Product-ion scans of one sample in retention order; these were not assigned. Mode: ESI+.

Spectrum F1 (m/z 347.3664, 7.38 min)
175.1331 ... 7%, 193.2057 ... 7%, 195.0896 ... 7%, 203.0540 ... 20%, 205.1005 ... 6%, 229.1778 ... 6%, 241.1315 ... 7%, 255.1301 ... 7%, 257.2712 ... 9%, 273.1417 ... 6%,
283.1559 ... 14%, 287.0770 ... 7%, 299.1706 ... 42%, 300.2080 ... 10%, 301.1769 ... 31%, 301.2925 ... 6%, 311.1578 ... 28%, 317.1489 ... 16%, 318.2588 ... 6%, 328.2376 ... 76%,
329.1620 ... 100%, 330.1543 ... 12%

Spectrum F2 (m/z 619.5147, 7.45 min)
555.0856 ... 19%, 556.1035 ... 9%, 565.0901 ... 6%, 566.0513 ... 3%, 583.0583 ... 100%, 584.0548 ... 34%, 585.0371 ... 8%, 601.0099 ... 13%, 602.0696 ... 3%

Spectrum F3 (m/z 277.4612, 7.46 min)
107.1215 ... 10%, 119.1262 ... 4%, 121.1189 ... 66%, 122.1298 ... 4%, 131.1021 ... 4%, 133.1230 ... 7%, 135.1257 ... 100%, 136.1350 ... 4%, 145.0880 ... 7%, 149.1502 ... 20%,
159.1053 ... 12%, 161.1333 ... 5%, 163.1136 ... 18%, 173.1431 ... 4%, 175.1239 ... 5%, 177.1066 ... 13%, 181.0846 ... 12%, 185.1091 ... 9%, 195.0913 ... 12%, 199.0821 ... 4%,
241.1759 ... 20%, 259.1665 ... 33%

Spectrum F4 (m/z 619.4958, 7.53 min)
537.0668 ... 3%, 538.1530 ... 13%, 539.1870 ... 14%, 540.1812 ... 3%, 541.1049 ... 15%, 542.0837 ... 7%, 545.0554 ... 19%, 546.0693 ... 7%, 555.1023 ... 27%, 556.1014 ... 11%,
557.0715 ... 4%, 565.0536 ... 8%, 566.0582 ... 6%, 567.0715 ... 2%, 573.1219 ... 11%, 574.1121 ... 3%, 583.0597 ... 100%, 584.0188 ... 34%, 585.0046 ... 8%, 600.1991 ... 3%,
601.0436 ... 36%, 602.0309 ... 8%

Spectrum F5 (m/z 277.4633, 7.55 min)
107.1035 ... 14%, 109.0832 ... 8%, 121.1294 ... 85%, 135.1572 ... 100%, 145.0685 ... 8%, 147.0816 ... 12%, 149.1073 ... 26%, 159.0671 ... 15%, 161.0961 ... 11%, 163.1164 ... 28%,
177.1354 ... 16%, 185.0812 ... 8%, 193.0744 ... 8%, 203.1313 ... 14%, 215.0874 ... 9%, 217.1293 ... 8%, 221.0161 ... 10%, 231.2197 ... 18%, 235.1809 ... 8%, 241.1502 ... 35%,
259.1641 ... 41%, 260.1744 ... 14%

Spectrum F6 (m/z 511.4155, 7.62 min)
191.1312 ... 12%, 209.1111 ... 13%, 227.1308 ... 10%, 277.1148 ... 17%, 295.1554 ... 19%, 313.1707 ... 22%, 314.2196 ... 11%, 331.2125 ... 43%, 332.1897 ... 14%, 349.2065 ... 84%,
350.1943 ... 20%, 367.2024 ... 49%, 368.2322 ... 10%, 387.1175 ... 16%, 403.2383 ... 8%, 457.2929 ... 11%, 475.2019 ... 30%, 476.1910 ... 14%, 492.1785 ... 8%, 493.2057 ... 100%,
494.2186 ... 30%, 495.2559 ... 9%

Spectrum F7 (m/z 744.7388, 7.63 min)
690.3620 ... 9%, 691.3801 ... 9%, 708.3890 ... 34%, 709.4454 ... 15%, 725.3260 ... 2%, 726.4185 ... 100%, 727.3761 ... 51%

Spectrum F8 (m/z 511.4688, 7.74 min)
215.1280 ... 19%, 227.0401 ... 15%, 251.1015 ... 22%, 252.0841 ... 13%, 263.1746 ... 12%, 269.1447 ... 24%, 330.9843 ... 12%, 349.0789 ... 20%, 367.1808 ... 19%, 381.1384 ... 15%,
387.2617 ... 14%, 451.1697 ... 12%, 453.2490 ... 18%, 465.2537 ... 13%, 466.2340 ... 17%, 467.3043 ... 13%, 475.2275 ... 35%, 476.2592 ... 13%, 492.1561 ... 23%, 493.2167 ... 100%,
494.2113 ... 38%, 495.2125 ... 48%

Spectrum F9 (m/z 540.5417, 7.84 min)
285.1201 ... 3%, 337.1664 ... 8%, 444.1270 ... 2%, 462.2249 ... 3%, 480.2421 ... 6%, 481.2399 ... 3%, 504.2605 ... 3%, 522.2303 ... 100%, 523.2086 ... 44%, 524.2158 ... 11%

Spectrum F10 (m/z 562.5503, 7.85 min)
219.1194 ... 10%, 289.0956 ... 18%, 315.0278 ... 12%, 359.0719 ... 13%, 378.1111 ... 67%, 379.2181 ... 29%, 380.1770 ... 29%, 381.1737 ... 12%, 429.0866 ... 12%, 499.1689 ... 11%,
501.1692 ... 16%, 503.1234 ... 19%, 518.1525 ... 14%, 525.0989 ... 15%, 526.2672 ... 10%, 527.1666 ... 16%, 529.1411 ... 10%, 532.1306 ... 10%, 543.1541 ... 55%, 544.1744 ... 100%,
545.2303 ... 62%, 546.2167 ... 19%

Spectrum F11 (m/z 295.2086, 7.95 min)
107.1057 ... 12%, 109.1215 ... 35%, 121.1408 ... 22%, 123.1461 ... 21%, 133.0972 ... 10%, 135.1151 ... 21%, 137.1674 ... 20%, 139.0669 ... 12%, 147.1291 ... 15%, 149.1143 ... 14%,
157.0811 ... 10%, 161.1255 ... 11%, 163.1013 ... 10%, 175.0907 ... 8%, 203.1388 ... 54%, 221.1548 ... 15%, 231.1610 ... 15%, 241.1691 ... 15%, 249.1774 ... 9%, 259.1730 ... 27%,
275.1560 ... 23%, 277.1843 ... 100%

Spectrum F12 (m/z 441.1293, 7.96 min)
243.0811 ... 8%, 267.2415 ... 9%, 281.0894 ... 7%, 283.1185 ... 9%, 293.1382 ... 8%, 295.1495 ... 8%, 299.1146 ... 8%, 307.1425 ... 9%, 309.1562 ... 13%, 323.1914 ... 13%,
341.1690 ... 7%, 351.1628 ... 9%, 385.1721 ... 7%, 393.1618 ... 13%, 403.2371 ... 15%, 405.2510 ... 31%, 406.2311 ... 7%, 411.1651 ... 9%, 421.2254 ... 100%, 422.2158 ... 35%,
423.2689 ... 97%, 424.2680 ... 13%

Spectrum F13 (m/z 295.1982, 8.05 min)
107.0699 ... 9%, 109.1053 ... 30%, 111.0764 ... 12%, 123.0968 ... 13%, 127.0870 ... 10%, 135.1604 ... 23%, 147.0628 ... 15%, 149.0937 ... 13%, 163.1161 ... 13%, 165.1168 ... 9%,
203.1215 ... 24%, 207.0751 ... 17%, 213.1400 ... 9%, 221.1499 ... 16%, 231.1325 ... 19%, 235.1403 ... 11%, 241.2076 ... 12%, 249.1297 ... 9%, 257.0814 ... 32%, 259.2124 ... 32%,
275.1222 ... 66%, 277.2033 ... 100%

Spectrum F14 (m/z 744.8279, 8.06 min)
362.1501 ... 2%, 672.4544 ... 3%, 690.3729 ... 16%, 691.4133 ... 8%, 699.3512 ... 5%, 707.1885 ... 3%, 708.3802 ... 45%, 709.3587 ... 19%, 724.3894 ... 2%, 725.3298 ... 5%,
726.3954 ... 100%, 727.3967 ... 47%

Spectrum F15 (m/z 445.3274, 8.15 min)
180.9871 ... 22%, 233.2433 ... 6%, 271.2571 ... 5%, 289.2267 ... 14%, 301.1650 ... 13%, 305.1245 ... 7%, 313.1332 ... 20%, 315.1785 ... 19%, 319.2959 ... 6%, 327.1428 ... 8%,
329.1586 ... 83%, 330.1485 ... 18%, 343.2682 ... 12%, 353.3104 ... 8%, 371.2098 ... 6%, 385.2212 ... 27%, 386.2066 ... 6%, 399.2233 ... 10%, 409.2173 ... 48%, 410.2284 ... 5%,
427.2451 ... 100%, 428.2174 ... 29%

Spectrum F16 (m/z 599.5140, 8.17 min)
243.0531 ... 14%, 263.3029 ... 14%, 317.1718 ... 15%, 379.0797 ... 14%, 423.3029 ... 17%, 478.2513 ... 16%, 493.0850 ... 16%, 539.2004 ... 16%, 551.2874 ... 18%, 555.0821 ... 23%,
555.3186 ... 42%, 556.2828 ... 20%, 557.2079 ... 27%, 562.3255 ... 19%, 563.0303 ... 17%, 563.3322 ... 35%, 567.1534 ... 14%, 577.7435 ... 14%, 580.1611 ... 51%, 581.2745 ... 100%,
582.2091 ... 44%, 583.2524 ... 39%

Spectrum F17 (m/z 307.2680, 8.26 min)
121.1209 ... 18%, 123.1098 ... 10%, 131.0851 ... 9%, 133.1060 ... 10%, 147.1063 ... 9%, 149.1165 ... 29%, 159.1197 ... 10%, 161.1070 ... 29%, 163.1027 ... 10%, 175.0775 ... 15%,
185.1578 ... 9%, 199.0993 ... 8%, 215.1642 ... 10%, 217.1579 ... 11%, 225.1149 ... 11%, 243.1725 ... 12%, 253.1361 ... 32%, 261.1360 ... 8%, 271.1429 ... 100%, 272.1269 ... 11%,
289.1371 ... 98%, 290.1530 ... 14%

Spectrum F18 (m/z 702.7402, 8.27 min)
269.0095 ... 37%, 306.0717 ... 38%, 316.0544 ... 40%, 318.0405 ... 34%, 379.0857 ... 37%, 524.1983 ... 35%, 535.2164 ... 32%, 568.1991 ... 68%, 579.1727 ... 40%, 586.2339 ... 42%,
596.2239 ... 96%, 597.1686 ... 91%, 610.1458 ... 67%, 614.1999 ... 64%, 615.2326 ... 100%, 616.2733 ... 31%, 629.2179 ... 31%, 630.1851 ... 68%, 640.3391 ... 52%, 658.1714 ... 80%,
672.1912 ... 38%, 684.2630 ... 34%

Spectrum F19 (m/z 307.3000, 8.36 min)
107.0908 ... 7%, 121.0973 ... 19%, 123.1487 ... 9%, 133.0501 ... 10%, 135.0984 ... 9%, 149.0325 ... 17%, 161.0489 ... 20%, 173.1223 ... 10%, 175.0879 ... 9%, 185.1928 ... 11%,
225.0947 ... 10%, 229.0850 ... 9%, 233.1429 ... 14%, 235.1440 ... 8%, 241.1185 ... 9%, 243.1074 ... 14%, 253.1162 ... 34%, 261.1989 ... 8%, 271.1264 ... 96%, 272.1463 ... 12%,
287.2157 ... 11%, 289.1500 ... 100%

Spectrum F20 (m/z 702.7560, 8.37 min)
305.0634 ... 27%, 333.1839 ... 39%, 349.1508 ... 23%, 375.1738 ... 46%, 419.1472 ... 46%, 425.0554 ... 42%, 467.2009 ... 20%, 495.1555 ... 39%, 545.0839 ... 36%, 597.2064 ... 29%,
612.1577 ... 20%, 615.2485 ... 38%, 640.2568 ... 32%, 641.1841 ... 25%, 656.2250 ... 21%, 658.1927 ... 40%, 659.2616 ... 38%, 667.2893 ... 22%, 682.2780 ... 27%, 683.1759 ... 100%,
684.2349 ... 74%, 685.3002 ... 93%

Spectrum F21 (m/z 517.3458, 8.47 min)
251.1252 ... 2%, 391.0604 ... 2%, 443.0694 ... 3%, 453.1645 ... 3%, 455.2255 ... 3%, 481.2448 ... 72%, 482.2461 ... 19%, 497.3449 ... 2%, 498.2030 ... 8%, 499.2549 ... 100%,
500.2563 ... 33%, 501.1949 ... 2%

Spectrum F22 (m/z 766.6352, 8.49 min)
412.2526 ... 7%, 430.2425 ... 4%, 548.2474 ... 9%, 549.2130 ... 6%, 564.2755 ... 12%, 565.2781 ... 5%, 566.2979 ... 36%, 567.3177 ... 14%, 568.2828 ... 4%, 582.3114 ... 25%,
583.2402 ... 11%, 584.3097 ... 100%, 585.3481 ... 28%, 586.2965 ... 6%, 633.2416 ... 4%, 634.2968 ... 8%, 635.3474 ... 6%, 636.3272 ... 7%, 685.3417 ... 4%, 747.3305 ... 37%,
748.3649 ... 55%, 749.3323 ... 21%

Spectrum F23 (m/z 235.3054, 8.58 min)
105.0949 ... 6%, 117.1035 ... 8%, 119.0633 ... 7%, 131.0820 ... 26%, 133.0755 ... 7%, 145.1781 ... 6%, 147.1340 ... 19%, 151.0600 ... 12%, 157.0713 ... 47%, 159.1093 ... 100%,
161.0097 ... 16%, 165.0595 ... 12%, 175.0904 ... 33%, 176.0923 ... 11%, 179.1666 ... 9%, 185.1045 ... 37%, 189.0943 ... 61%, 191.1431 ... 49%, 193.1289 ... 26%, 203.0931 ... 39%,
207.1270 ... 25%, 217.0672 ... 11%

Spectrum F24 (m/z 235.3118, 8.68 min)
105.0729 ... 9%, 119.0890 ... 13%, 131.1370 ... 33%, 133.0895 ... 11%, 139.0642 ... 10%, 144.1601 ... 13%, 147.1211 ... 33%, 151.1216 ... 21%, 157.0979 ... 53%, 159.0842 ... 99%,
161.1158 ... 18%, 175.0744 ... 67%, 176.0533 ... 37%, 177.0408 ... 10%, 179.1183 ... 51%, 185.0699 ... 59%, 189.1086 ... 100%, 191.1093 ... 71%, 193.1012 ... 34%, 203.0301 ... 52%,
207.1625 ... 28%, 217.0887 ... 24%

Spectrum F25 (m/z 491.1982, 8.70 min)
257.0834 ... 100%, 258.0729 ... 16%, 347.1099 ... 6%, 355.1833 ... 7%, 357.2856 ... 8%, 395.1125 ... 5%, 415.1409 ... 23%, 416.1551 ... 6%, 427.2054 ... 6%, 429.2809 ... 9%,
437.1906 ... 6%, 439.1817 ... 7%, 447.1919 ... 10%, 448.2178 ... 11%, 453.2019 ... 21%, 454.2401 ... 6%, 455.2324 ... 14%, 457.1800 ... 6%, 471.2455 ... 90%, 472.2952 ... 51%,
473.2577 ... 39%, 474.2054 ... 17%

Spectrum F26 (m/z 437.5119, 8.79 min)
223.1647 ... 15%, 261.0952 ... 20%, 281.2145 ... 17%, 283.1810 ... 18%, 303.1138 ... 100%, 343.1479 ... 14%, 351.1120 ... 17%, 365.1553 ... 18%, 367.1620 ... 17%, 390.2124 ... 18%,
391.1409 ... 16%, 392.2467 ... 14%, 393.2433 ... 28%, 400.3047 ... 16%, 401.2410 ... 17%, 403.1844 ... 32%, 418.2603 ... 23%, 419.2663 ... 83%, 420.2052 ... 46%, 421.2089 ... 62%,
423.1981 ... 17%, 428.2252 ... 22%

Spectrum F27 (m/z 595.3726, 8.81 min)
317.0147 ... 4%, 395.3752 ... 2%, 493.0694 ... 6%, 505.2354 ... 2%, 511.2461 ... 5%, 512.3098 ... 3%, 521.1131 ... 8%, 522.1390 ... 3%, 531.2230 ... 4%, 549.1560 ... 9%,
550.2230 ... 5%, 551.1670 ... 3%, 559.1820 ... 3%, 560.0825 ... 2%, 575.3367 ... 2%, 576.2355 ... 5%, 577.2258 ... 100%, 578.1819 ... 31%, 579.1862 ... 12%

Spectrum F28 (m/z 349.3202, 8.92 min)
123.1026 ... 7%, 129.0905 ... 30%, 135.1219 ... 5%, 163.1799 ... 22%, 165.1537 ... 5%, 173.1231 ... 14%, 175.1310 ... 9%, 185.1142 ... 6%, 189.1194 ... 5%, 191.1317 ... 36%,
203.1309 ... 8%, 209.1339 ... 27%, 227.1189 ... 45%, 285.1748 ... 7%, 295.1987 ... 24%, 301.1868 ... 6%, 303.1902 ... 8%, 313.1753 ... 100%, 314.2010 ... 20%, 321.2388 ... 11%,
331.1859 ... 88%, 332.2031 ... 16%

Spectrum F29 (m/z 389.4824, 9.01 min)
327.1897 ... 9%, 345.1993 ... 100%, 346.2432 ... 19%, 347.2864 ... 3%, 354.2497 ... 4%, 361.2482 ... 2%, 371.1478 ... 15%, 372.2449 ... 9%, 379.2787 ... 2%

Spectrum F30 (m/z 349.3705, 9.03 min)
129.0847 ... 19%, 147.0955 ... 5%, 149.0706 ... 6%, 163.0998 ... 16%, 165.1442 ... 6%, 173.1295 ... 8%, 175.1223 ... 5%, 185.1817 ... 6%, 191.0785 ... 21%, 203.1603 ... 8%,
209.1516 ... 15%, 227.1057 ... 28%, 285.1040 ... 6%, 289.1989 ... 5%, 295.1367 ... 11%, 301.1522 ... 5%, 303.2087 ... 10%, 313.1779 ... 79%, 314.1296 ... 19%, 321.1771 ... 8%,
331.1784 ... 100%, 332.1732 ... 20%

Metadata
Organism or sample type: Fungi
Instrument: amaZon X
Preparation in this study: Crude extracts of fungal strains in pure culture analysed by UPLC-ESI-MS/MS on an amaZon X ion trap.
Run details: method: UPLC-ESI-MS/MS, amaZon X; setting: root endosphere isolate; material: crude extract of pure fungal culture
Data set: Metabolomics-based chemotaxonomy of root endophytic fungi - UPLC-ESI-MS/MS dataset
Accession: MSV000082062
